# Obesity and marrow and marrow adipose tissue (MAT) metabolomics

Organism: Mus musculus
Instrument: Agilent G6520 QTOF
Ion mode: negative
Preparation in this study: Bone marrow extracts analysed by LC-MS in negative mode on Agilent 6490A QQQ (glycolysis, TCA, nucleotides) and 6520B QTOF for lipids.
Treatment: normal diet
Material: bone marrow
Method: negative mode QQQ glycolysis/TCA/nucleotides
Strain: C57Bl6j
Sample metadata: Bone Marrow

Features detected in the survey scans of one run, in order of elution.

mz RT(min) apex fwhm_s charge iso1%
195.811 19.92 1.1e3 19 - -
662.160 19.93 2.7e3 9 1 37
288.910 19.93 2.6e3 19 - -
330.576 19.95 1.7e3 8 - -
325.020 19.95 1.5e3 15 - -
614.117 19.95 1.1e3 10 2 40
461.270 19.97 2.7e3 16 1 33
210.932 19.98 2.2e3 17 - -
292.891 19.98 1.6e3 17 - -
160.842 19.98 1.5e3 18 - -
364.890 19.98 1.3e3 15 - -
310.903 19.98 1.2e3 14 - -
503.277 19.98 1.2e3 18 - -
487.284 20.00 3.2e3 18 1 38
433.298 20.00 1.6e3 37 1 29
407.281 20.00 1.3e3 13 - -
941.926 20.00 1.3e3 10 - -
601.012 20.02 2.3e3 8 1 17
940.920 20.02 2.1e3 10 2 96
616.984 20.02 1.7e3 9 - -
746.336 20.03 1.7e3 10 2 73
162.839 20.03 1.2e3 20 - -
247.044 20.05 1.4e3 15 - -
258.922 20.05 1.1e3 17 - -
290.968 20.12 1.5e3 9 - -
124.008 20.15 3.9e3 10 - -
488.283 20.38 1.1e3 5 - -
294.995 20.45 2.2e3 7 - -
111.009 20.48 4.6e3 8 - -
197.040 20.48 3.3e3 8 - -
628.073 20.58 4.0e3 10 - -
129.020 20.63 3.5e3 10 - -
173.008 20.63 2.6e3 10 - -
281.250 20.68 1.7e3 13 - -
652.095 20.68 1.6e3 5 - -
629.061 20.78 2.7e3 8 - -
653.088 20.83 2.5e3 8 - -
674.067 20.83 1.4e3 7 - -
1035.524 20.91 4.0e3 9 1 19
325.542 20.91 3.5e3 8 2 30
650.056 20.91 2.0e3 5 - -
666.029 20.91 1.8e3 5 - -
313.532 20.91 1.5e3 6 - -
828.419 20.91 1.4e3 10 - -
828.218 20.91 1.4e3 10 - -
258.922 20.91 1.1e3 6 - -
306.078 20.93 3.9e3 16 - -
1035.273 20.93 3.3e3 8 2 101
1036.023 20.93 2.1e3 10 - -
1035.019 20.93 1.5e3 11 - -
385.016 20.93 1.4e3 8 - -
207.070 20.94 1.5e3 17 - -
828.019 20.94 1.2e3 17 - -
258.924 20.96 1.5e3 8 - -
503.203 20.96 1.2e3 7 - -
154.947 20.98 2.8e3 16 - -
433.300 20.98 1.5e3 9 - -
160.843 20.98 1.1e3 15 - -
558.068 20.99 3.2e3 16 1 22
234.922 20.99 2.0e3 17 - -
281.250 20.99 1.6e3 16 1 26
488.284 20.99 1.3e3 16 - -
489.281 21.01 2.3e3 15 - -
433.297 21.01 1.6e3 16 - -
108.902 21.01 1.1e3 16 - -
247.043 21.03 1.7e3 19 - -
287.913 21.03 1.5e3 14 - -
283.266 21.04 3.8e3 16 1 25
175.044 21.04 3.5e3 16 - -
233.926 21.04 2.0e3 16 - -
364.891 21.04 1.9e3 15 1 29
503.273 21.04 1.5e3 9 - -
487.285 21.06 3.7e3 16 - -
288.911 21.06 3.1e3 17 - -
292.892 21.06 1.8e3 17 1 30
162.839 21.06 1.4e3 18 - -
407.282 21.06 1.3e3 18 1 38
461.271 21.08 3.2e3 15 1 33
174.952 21.08 1.7e3 17 - -
336.900 21.08 1.5e3 15 - -
210.933 21.09 2.4e3 15 - -
402.998 21.09 1.1e3 8 - -
310.904 21.11 1.7e3 16 - -
59.014 21.18 1.6e3 7 - -
667.093 21.44 2.6e3 5 - -
234.922 21.52 1.8e3 6 - -
283.265 21.54 4.2e3 7 1 18
175.044 21.54 3.6e3 6 - -
487.284 21.54 3.5e3 6 1 25
448.005 21.54 3.2e3 6 - -
461.270 21.54 2.9e3 6 1 32
154.947 21.54 2.8e3 6 - -
306.078 21.54 2.8e3 6 - -
210.932 21.54 2.4e3 8 - -
364.891 21.54 2.3e3 6 - -
463.979 21.54 2.3e3 5 - -
558.066 21.54 2.2e3 6 - -
233.925 21.54 2.1e3 5 - -
668.081 21.54 2.1e3 5 1 36
336.899 21.54 1.8e3 5 - -
